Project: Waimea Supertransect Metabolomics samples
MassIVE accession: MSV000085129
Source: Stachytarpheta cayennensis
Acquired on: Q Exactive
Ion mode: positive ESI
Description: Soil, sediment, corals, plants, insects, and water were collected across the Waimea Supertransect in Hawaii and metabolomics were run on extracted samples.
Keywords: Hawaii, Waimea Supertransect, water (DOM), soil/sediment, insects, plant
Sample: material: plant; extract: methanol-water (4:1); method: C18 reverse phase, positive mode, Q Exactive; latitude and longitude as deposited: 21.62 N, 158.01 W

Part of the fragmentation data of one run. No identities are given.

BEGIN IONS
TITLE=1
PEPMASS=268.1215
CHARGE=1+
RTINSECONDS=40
136.0617 999
148.0754 36
152.0565 88
192.0652 90
218.0810 53
236.0914 404
250.1073 26
268.1180 905
END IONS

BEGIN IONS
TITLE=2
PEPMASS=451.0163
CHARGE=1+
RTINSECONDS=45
136.9311 187
154.9417 200
154.9653 41
172.9526 104
172.9760 74
190.9859 119
196.9520 999
208.9965 64
214.9629 686
214.9859 155
226.9626 124
232.9964 548
244.9735 82
251.0085 47
256.9731 354
263.0065 66
270.9521 62
274.9827 108
293.0173 84
316.9937 683
334.9985 39
353.0386 180
END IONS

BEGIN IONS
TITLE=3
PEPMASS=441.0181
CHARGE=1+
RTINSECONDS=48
84.9604 34
85.0290 44
86.0970 76
100.9914 105
110.9754 73
126.9704 94
128.9862 70
144.9809 73
146.9964 79
154.9653 96
165.0075 37
172.9755 524
190.9861 999
208.9967 478
217.0019 50
244.9962 155
260.9908 49
270.9757 258
288.9864 940
305.0853 52
305.1197 37
306.9969 912
END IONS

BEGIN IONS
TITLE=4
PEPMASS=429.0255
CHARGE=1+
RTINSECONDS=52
103.0133 70
104.9674 28
132.9872 571
147.0026 90
218.9874 40
236.9977 999
360.0452 26
END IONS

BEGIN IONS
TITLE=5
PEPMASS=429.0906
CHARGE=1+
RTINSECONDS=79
86.0605 41
118.9719 71
120.0478 34
120.9872 39
132.9868 53
147.0390 127
161.0184 609
175.0337 81
191.0287 113
222.0793 45
229.1011 71
236.9996 82
237.0343 999
END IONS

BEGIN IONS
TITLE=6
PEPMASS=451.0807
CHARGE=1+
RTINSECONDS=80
120.9879 72
154.9688 120
161.0181 248
163.0340 22
183.0007 32
185.0164 37
187.0324 57
197.0158 338
201.0121 48
215.0536 81
237.0337 116
258.9779 44
259.0163 999
269.0944 96
375.2490 21
END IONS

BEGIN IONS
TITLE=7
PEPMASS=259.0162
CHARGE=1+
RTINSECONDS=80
102.9776 42
120.9872 285
126.8659 39
152.9471 145
154.9695 209
161.0183 798
163.0340 103
183.0005 171
185.0164 110
187.0320 152
194.9411 173
197.0158 999
201.0108 191
203.0248 56
212.9680 134
217.9566 70
240.9646 50
242.8327 42
259.0159 632
END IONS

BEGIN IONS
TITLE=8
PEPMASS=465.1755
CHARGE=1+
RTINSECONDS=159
82.9151 18
127.0391 20
139.8860 20
151.0391 96
155.0339 30
156.0378 20
191.0314 73
195.9517 17
240.1158 18
249.1484 36
250.1519 35
271.0938 38
285.1096 52
297.0933 186
303.1208 108
358.8103 21
416.1461 28
447.1591 20
465.1731 999
END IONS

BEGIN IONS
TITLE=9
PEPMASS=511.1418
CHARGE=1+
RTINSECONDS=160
98.9757 264
110.9762 154
181.0499 117
201.0090 90
219.0172 470
237.0292 143
255.0700 108
273.0794 949
285.0814 168
291.0907 447
297.0815 83
301.0736 289
303.0894 76
305.0697 78
315.0895 329
327.0890 302
333.1019 171
345.1034 160
417.1217 989
435.1333 168
465.1421 999
511.1432 568
END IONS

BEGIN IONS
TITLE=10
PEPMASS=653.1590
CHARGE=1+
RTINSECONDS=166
98.9757 161
158.9963 340
170.9966 108
185.0121 210
201.0073 196
219.0173 526
237.0276 141
261.0276 999
265.0382 74
275.0226 67
279.0382 428
307.0490 61
321.0490 393
345.0486 63
363.0605 77
385.0796 114
451.0905 52
469.1003 201
479.0875 56
487.1123 83
511.1076 76
607.1566 180
END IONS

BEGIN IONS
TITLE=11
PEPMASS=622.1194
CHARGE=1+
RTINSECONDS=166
149.0598 68
159.0439 56
177.0545 256
185.9611 82
191.0703 228
195.0655 161
209.0807 999
209.9613 49
215.9709 48
233.9820 49
234.9900 57
235.9760 99
263.9713 163
266.9948 47
268.0031 46
275.9920 367
277.0009 292
307.9973 401
322.0132 67
378.0250 54
396.0349 69
410.0290 291
END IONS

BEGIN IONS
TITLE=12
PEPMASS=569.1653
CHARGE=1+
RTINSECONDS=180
140.0684 44
209.1546 39
239.1051 39
240.1118 79
251.0231 36
251.1044 70
253.1197 369
269.1146 35
270.1223 482
271.1302 999
283.1299 40
297.1112 33
327.1197 676
341.1353 448
357.1307 692
369.1302 41
415.1736 210
431.1673 428
433.1798 107
481.1503 215
523.1814 34
569.1617 168
END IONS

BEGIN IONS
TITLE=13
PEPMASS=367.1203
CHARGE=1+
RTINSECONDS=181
82.0655 40
128.0706 234
129.0741 121
156.0930 30
171.1166 33
184.0880 51
199.1115 999
200.1193 74
201.1272 55
211.1115 74
215.1064 40
229.1220 815
230.1298 543
END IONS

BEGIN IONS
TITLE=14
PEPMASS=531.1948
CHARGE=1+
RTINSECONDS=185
170.1085 24
185.1325 83
187.1119 38
198.1033 31
201.1272 264
213.1272 987
229.0866 36
230.0895 46
231.1377 933
232.1455 999
END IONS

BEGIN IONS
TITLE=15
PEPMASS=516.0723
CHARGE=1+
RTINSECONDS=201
104.1073 164
159.0440 83
187.1482 39
190.0619 56
191.0701 595
215.1427 678
220.9894 58
221.9972 71
232.9893 121
233.1533 999
248.9843 87
251.0000 79
261.9923 65
263.9716 257
264.0078 49
265.0157 95
276.9787 95
277.9868 164
281.0107 34
282.0184 69
307.9968 205
309.0050 124
END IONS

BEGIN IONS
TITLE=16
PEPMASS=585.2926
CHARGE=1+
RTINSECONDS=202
116.9435 15
133.0649 32
138.8306 14
177.0556 38
188.1204 38
195.0651 247
203.1428 20
231.1382 111
405.2253 21
439.2316 18
493.1343 16
585.2874 999
END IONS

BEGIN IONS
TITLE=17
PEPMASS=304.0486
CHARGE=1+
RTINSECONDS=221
91.9524 36
177.0221 262
187.0067 477
195.0318 150
199.0363 122
205.0171 999
208.8818 69
216.9937 39
219.0329 84
223.0278 94
228.0323 55
231.0620 364
235.0272 57
237.0430 299
239.0237 36
249.0068 343
251.0218 46
255.0545 54
263.0225 89
263.0881 42
267.0171 239
281.0331 126
END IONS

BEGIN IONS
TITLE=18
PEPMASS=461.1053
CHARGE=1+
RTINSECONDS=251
161.0235 43
165.0181 693
175.0391 65
179.0343 87
187.0386 60
189.0188 40
189.0556 39
191.0700 88
192.0738 58
193.0490 36
197.0442 188
205.0488 37
207.0295 77
207.0652 92
208.0689 39
219.0648 195
223.0600 38
237.0391 999
237.1087 49
305.0445 45
393.0604 40
398.1316 58
END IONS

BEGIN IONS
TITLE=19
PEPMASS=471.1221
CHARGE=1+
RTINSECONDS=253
109.1017 49
163.0387 67
173.1325 36
175.1491 40
177.0544 63
191.0702 49
199.0361 300
203.0681 74
213.0520 43
223.0954 38
231.0624 565
233.0421 113
245.0208 117
245.0431 42
247.0572 46
263.0523 999
265.0674 41
309.2032 35
421.0720 94
439.0968 87
453.0993 67
471.1257 853
END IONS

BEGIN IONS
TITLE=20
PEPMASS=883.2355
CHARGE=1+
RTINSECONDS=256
191.0698 209
192.0744 96
197.0218 159
198.0296 110
199.0367 106
229.0471 999
231.0638 77
245.0427 120
373.0684 129
397.1297 124
398.1316 136
405.0946 268
409.1278 94
415.1385 112
416.1444 89
423.1053 118
437.1206 849
438.1264 75
439.1310 65
451.1005 158
455.1306 561
456.1409 60
END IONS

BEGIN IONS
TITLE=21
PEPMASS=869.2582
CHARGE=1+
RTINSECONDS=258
122.0807 46
197.0207 259
198.0292 81
199.0368 98
229.0469 999
231.0619 110
295.7498 49
373.0674 271
405.0941 679
409.1253 85
423.1055 89
437.1199 878
455.1317 589
783.1739 57
END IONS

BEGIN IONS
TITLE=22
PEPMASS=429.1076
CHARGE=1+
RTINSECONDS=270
159.0438 328
161.0596 209
173.0230 202
175.0390 227
189.0543 352
190.0619 317
191.0331 381
191.0700 843
193.0492 178
205.0493 391
207.0646 365
221.0794 114
223.0596 376
235.0748 125
263.0699 353
277.0858 104
291.0651 269
319.0598 373
323.0912 286
351.0858 999
365.1023 145
397.1310 129
END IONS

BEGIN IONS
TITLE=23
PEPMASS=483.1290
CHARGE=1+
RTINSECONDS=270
91.9469 40
199.1485 32
217.1588 33
229.0466 174
231.0259 150
245.0195 34
245.0422 52
246.0492 37
260.0655 128
261.0733 80
377.1349 57
389.0998 42
395.1464 78
407.1103 99
419.0759 44
433.0893 63
439.1368 210
451.1001 449
465.1182 34
483.1265 999
END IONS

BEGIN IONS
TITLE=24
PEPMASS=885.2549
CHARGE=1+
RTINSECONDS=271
199.0379 50
229.0462 272
231.0266 104
231.0632 60
247.0568 109
315.8477 50
405.0926 78
435.1029 73
437.1209 189
453.1143 999
454.1024 52
455.1292 225
END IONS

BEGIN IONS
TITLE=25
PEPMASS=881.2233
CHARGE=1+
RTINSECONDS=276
99.0661 53
137.0493 44
175.0393 52
177.0558 55
202.0600 333
203.0674 52
207.0661 113
229.0492 63
246.0513 95
377.1006 163
407.1070 117
409.1260 557
414.1850 63
419.0703 75
421.0904 139
451.0996 283
453.1147 999
453.1718 91
END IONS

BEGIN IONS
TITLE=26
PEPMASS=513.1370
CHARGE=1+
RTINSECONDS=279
200.0464 50
217.0462 88
217.0831 69
229.0464 337
231.0629 150
243.0266 124
244.0341 679
245.0417 95
260.0661 142
261.0730 486
275.0529 170
276.0603 380
409.0894 67
421.0876 74
437.1208 133
449.0856 329
451.1372 62
453.1184 48
463.1036 54
469.1460 142
481.1102 999
513.1411 616
END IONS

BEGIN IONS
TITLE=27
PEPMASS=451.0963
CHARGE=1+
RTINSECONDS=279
188.0455 66
197.0212 70
198.0291 119
202.0597 746
207.0657 68
213.0158 80
214.0239 102
217.0469 80
217.0838 69
228.0397 129
229.0470 999
245.0416 753
245.0773 228
246.0498 421
267.1048 75
319.0930 213
379.1160 127
387.0833 82
391.1147 172
407.1108 305
419.1147 340
451.0918 529
END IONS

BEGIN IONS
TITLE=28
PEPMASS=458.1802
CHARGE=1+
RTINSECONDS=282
115.0866 26
147.0439 74
175.0387 165
179.0858 33
193.0496 136
193.1016 28
207.0650 359
221.0965 95
231.0806 26
249.0909 111
259.0762 20
277.0850 94
291.1019 31
309.1116 728
337.1066 999
END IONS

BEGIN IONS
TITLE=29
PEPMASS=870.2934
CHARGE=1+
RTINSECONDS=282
184.9809 62
199.0359 371
200.0396 111
203.9785 66
207.0650 359
212.7681 59
229.0467 444
230.0508 159
231.0628 960
232.0661 319
249.0725 606
250.0769 179
252.1225 126
309.1115 433
325.9838 62
337.1069 999
337.1451 78
392.1211 62
457.1463 99
458.1486 105
479.2228 61
624.3587 64
END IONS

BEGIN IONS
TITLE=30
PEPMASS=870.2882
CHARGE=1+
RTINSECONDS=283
162.0239 29
171.0412 34
181.0645 28
199.0360 381
200.0400 111
203.0670 156
207.0652 97
213.0519 61
229.0471 840
230.0504 292
231.0628 794
232.0658 340
247.0577 86
249.0729 999
250.0767 292
309.1118 118
337.1068 329
371.2461 30
391.1143 105
392.1174 119
457.1477 255
458.1495 249
END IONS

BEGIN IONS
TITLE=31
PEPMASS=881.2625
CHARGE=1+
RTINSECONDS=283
158.1964 31
197.0210 57
199.0367 38
213.0523 65
217.0837 142
229.0469 999
231.0627 98
245.0780 432
391.1165 172
395.1454 57
405.0941 94
409.1266 47
419.1104 68
437.1205 203
451.1360 394
469.1491 367
763.1404 41
END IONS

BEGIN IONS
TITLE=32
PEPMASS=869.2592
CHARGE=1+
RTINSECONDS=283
91.9457 29
171.0412 32
199.0365 363
203.0679 118
213.0516 66
229.0469 854
231.0626 852
247.0579 65
249.0730 999
391.1147 158
457.1459 375
END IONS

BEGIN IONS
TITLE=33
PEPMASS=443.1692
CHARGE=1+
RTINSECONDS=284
159.0441 26
173.0229 30
177.0546 56
189.0541 22
191.0339 24
191.0701 49
199.0365 79
201.0519 26
205.0493 193
231.0626 246
233.0787 26
235.0938 999
411.1078 22
443.1673 819
END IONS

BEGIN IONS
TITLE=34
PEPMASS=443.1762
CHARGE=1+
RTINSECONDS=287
116.0709 41
158.0809 24
165.0184 40
173.0240 23
191.0705 24
199.0362 71
203.0681 45
205.0491 116
231.0625 135
235.0939 999
333.0754 31
351.0883 22
379.0808 33
384.3108 24
393.0962 128
END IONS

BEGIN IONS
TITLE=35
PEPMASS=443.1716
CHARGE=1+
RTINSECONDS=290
145.0283 24
173.0225 79
177.0543 108
189.0547 21
191.0331 38
191.0701 42
199.0364 49
203.0344 50
205.0492 462
207.0651 21
231.0624 92
235.0938 999
319.0614 30
335.0907 25
351.0883 28
379.0807 27
443.1665 98
END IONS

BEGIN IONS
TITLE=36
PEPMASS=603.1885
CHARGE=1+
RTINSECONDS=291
131.0493 52
136.8572 23
147.0436 97
159.0439 402
173.0242 32
175.0385 169
189.0548 125
191.0700 999
192.0764 45
193.0487 121
205.0496 56
207.0645 213
229.0406 22
363.0856 24
395.1088 26
479.1086 46
571.1575 32
603.1900 46
END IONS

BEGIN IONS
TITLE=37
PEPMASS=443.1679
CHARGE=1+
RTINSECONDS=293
145.0285 36
163.0393 26
173.0232 71
177.0548 29
189.0550 32
191.0339 55
199.0370 41
205.0493 380
206.0577 34
207.0645 44
231.0626 105
235.0938 999
249.0549 23
277.0494 30
281.0817 25
309.0754 20
319.0595 20
323.0912 21
341.0665 23
351.0863 50
443.1688 21
END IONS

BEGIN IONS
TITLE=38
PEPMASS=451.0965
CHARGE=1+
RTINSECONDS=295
100.1343 12
124.9314 11
175.0383 16
189.0545 264
202.0600 101
207.0447 11
207.0648 43
208.0680 44
231.0628 47
245.0782 38
262.0794 57
344.8614 14
359.0880 26
391.1146 22
397.3085 14
451.0981 999
END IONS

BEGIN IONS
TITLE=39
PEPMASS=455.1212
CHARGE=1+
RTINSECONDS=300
199.0364 424
203.0678 120
213.0518 77
215.0312 74
217.0472 68
229.0470 36
231.0625 999
247.0574 908
249.0729 28
423.1065 30
427.1145 38
END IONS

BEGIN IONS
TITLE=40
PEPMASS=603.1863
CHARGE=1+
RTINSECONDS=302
131.0499 32
151.8301 38
159.0439 300
161.0603 34
177.0546 48
183.0608 32
189.0549 64
191.0702 999
192.0780 95
207.0651 104
277.0862 101
289.0880 55
305.0807 80
315.0638 35
333.0757 105
337.1101 70
347.0906 71
359.2491 32
365.1013 189
379.1172 37
488.7670 32
519.1495 33
END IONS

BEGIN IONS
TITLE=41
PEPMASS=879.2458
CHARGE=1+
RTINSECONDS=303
217.0827 42
228.0388 84
229.0471 999
231.0627 53
260.0657 144
261.0738 188
391.1160 72
435.1038 415
467.1307 981
END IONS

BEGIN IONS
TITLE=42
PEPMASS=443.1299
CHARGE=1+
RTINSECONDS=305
90.9774 71
161.0596 201
165.0905 87
189.0544 515
191.0701 134
193.0856 168
205.0497 102
221.0806 999
235.0744 92
235.0944 131
263.0694 195
287.0700 72
291.0648 248
291.0982 75
295.0952 95
319.0601 227
319.0967 125
323.0907 261
333.0756 98
347.0912 193
351.0854 791
379.1190 88
END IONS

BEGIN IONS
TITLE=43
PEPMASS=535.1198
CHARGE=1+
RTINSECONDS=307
229.0478 35
261.0719 41
379.1512 86
391.1147 81
423.1409 130
435.1039 162
467.1308 999
END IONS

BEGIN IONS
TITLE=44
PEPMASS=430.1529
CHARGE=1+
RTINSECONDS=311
147.0439 160
159.0441 42
160.0471 29
165.0550 43
175.0388 311
179.0699 26
189.0550 39
190.0605 59
191.0693 101
192.0739 69
193.0495 302
205.0496 21
207.0650 999
221.0808 31
222.0839 46
275.0703 31
303.0647 23
335.0913 36
363.0851 69
366.1048 37
381.0939 21
398.1309 27
END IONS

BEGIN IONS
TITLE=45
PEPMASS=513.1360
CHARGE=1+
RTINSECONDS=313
95.0707 36
191.8911 33
267.0653 40
343.1081 38
357.3638 38
357.8347 37
413.1570 79
425.1570 147
437.1201 475
449.0841 999
457.1462 105
469.1450 201
481.1094 611
485.1429 92
513.1359 667
END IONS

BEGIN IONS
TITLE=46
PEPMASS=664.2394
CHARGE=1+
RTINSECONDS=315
147.0443 148
154.9702 61
175.0391 398
189.0540 93
191.0695 152
193.0493 404
203.2355 59
207.0650 999
309.1117 252
309.7162 117
337.1064 330
363.0854 135
534.4481 64
561.5612 63
END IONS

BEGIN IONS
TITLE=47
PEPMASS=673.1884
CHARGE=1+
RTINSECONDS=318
136.8306 53
229.0473 125
259.0573 999
260.0657 246
353.0914 58
391.1150 101
423.1415 158
435.1049 105
437.1928 929
467.1302 257
565.6478 59
END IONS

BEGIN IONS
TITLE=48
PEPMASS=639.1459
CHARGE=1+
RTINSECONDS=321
177.0548 43
191.0703 29
207.0652 27
227.0312 581
228.0390 874
229.0469 999
433.0881 53
END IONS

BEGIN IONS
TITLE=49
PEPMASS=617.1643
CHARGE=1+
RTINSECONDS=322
145.0284 38
147.0440 50
173.0236 97
175.0390 137
177.0549 40
191.0341 163
205.0494 999
206.0573 143
207.0650 416
219.0640 46
247.0757 42
275.0704 57
291.0646 59
307.0953 57
319.0605 101
333.0750 36
335.0908 545
347.0540 95
351.0872 78
361.0703 66
365.1039 36
379.0820 182
END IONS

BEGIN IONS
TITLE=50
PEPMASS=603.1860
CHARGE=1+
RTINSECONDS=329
119.0855 22
131.0495 37
159.0439 345
189.0545 253
191.0701 999
207.0646 22
289.0857 26
305.0802 23
317.0791 21
365.1017 141
397.1276 106
603.1840 22
END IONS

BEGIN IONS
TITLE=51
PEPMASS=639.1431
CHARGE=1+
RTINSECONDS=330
149.0588 35
177.0545 115
178.0571 37
191.0700 124
192.0739 51
207.0653 40
208.0693 26
209.0814 29
210.0839 22
227.0312 580
228.0390 747
229.0468 999
365.1030 32
366.1051 42
375.0831 32
433.0898 147
434.0964 98
END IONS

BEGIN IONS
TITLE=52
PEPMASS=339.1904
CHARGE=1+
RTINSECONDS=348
83.0863 35
107.8731 34
190.0668 33
259.9110 46
269.1130 107
304.7522 41
321.1784 186
339.1900 999
END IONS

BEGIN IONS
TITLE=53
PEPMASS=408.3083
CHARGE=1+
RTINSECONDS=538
81.0191 870
94.0267 310
108.0424 88
122.0578 77
127.8406 43
136.0733 101
150.0890 186
164.1048 185
178.1201 254
192.1354 166
206.1518 163
220.1676 46
221.1745 283
236.1617 87
248.1620 87
250.1775 999
250.2040 63
266.1718 250
288.3060 50
309.7126 69
END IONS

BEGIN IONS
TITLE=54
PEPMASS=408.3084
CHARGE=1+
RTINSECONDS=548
81.0191 766
83.0860 53
94.0267 291
108.0427 115
136.0733 77
150.0890 181
150.8718 51
164.1044 183
178.1201 203
192.1359 128
206.1510 142
220.1669 68
221.1756 213
250.1778 999
266.1728 207
388.8130 73
END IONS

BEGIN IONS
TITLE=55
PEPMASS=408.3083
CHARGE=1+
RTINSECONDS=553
81.0191 820
86.9949 40
94.0267 322
100.9759 42
108.0425 61
122.0575 74
136.0734 120
150.0888 170
164.1042 221
178.1203 163
192.1356 140
206.1520 156
220.1661 73
221.1743 255
248.1615 75
250.1777 999
266.1726 129
END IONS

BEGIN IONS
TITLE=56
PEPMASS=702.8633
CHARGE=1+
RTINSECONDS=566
90.9771 509
158.9639 708
226.9510 999
298.3276 26
362.9258 129
623.3890 31
665.6270 28
END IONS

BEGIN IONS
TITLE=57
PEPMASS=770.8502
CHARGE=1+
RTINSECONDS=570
90.9771 539
146.1216 38
158.9638 658
171.1202 40
226.9510 999
248.7351 45
362.9263 130
383.2103 43
END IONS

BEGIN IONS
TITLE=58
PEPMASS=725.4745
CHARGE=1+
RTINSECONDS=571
90.9588 52
123.9445 53
138.8431 53
193.2489 82
253.1197 501
309.6861 70
495.3448 999
723.0738 61
725.4738 386
END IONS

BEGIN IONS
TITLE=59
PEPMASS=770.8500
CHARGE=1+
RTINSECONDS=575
78.8906 23
79.8760 20
90.9771 502
158.9640 691
226.9513 999
309.6920 32
331.8081 26
362.9259 161
430.9167 54
734.3807 27
END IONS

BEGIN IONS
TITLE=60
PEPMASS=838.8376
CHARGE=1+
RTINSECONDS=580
90.9771 556
122.8652 23
138.8782 22
158.9639 635
226.9284 53
226.9512 999
294.9388 31
302.9063 25
309.6872 25
362.9257 171
414.9904 28
430.9156 148
639.8546 31
END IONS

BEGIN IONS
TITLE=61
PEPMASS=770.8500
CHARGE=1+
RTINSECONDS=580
90.9771 566
158.9640 659
226.9513 999
294.9395 28
309.6804 22
362.9256 109
430.9147 33
634.2627 20
749.9427 23
END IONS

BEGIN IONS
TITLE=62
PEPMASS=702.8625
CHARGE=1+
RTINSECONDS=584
90.9771 520
158.9639 675
226.9512 999
294.9391 27
362.9259 144
END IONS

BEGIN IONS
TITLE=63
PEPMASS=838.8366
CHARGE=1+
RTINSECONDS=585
76.9494 21
90.9771 475
158.9639 647
165.0115 25
169.0207 20
226.9512 999
269.1841 21
294.9384 40
362.9268 136
430.9130 92
550.5870 23
591.2172 25
647.0969 23
812.1874 22
END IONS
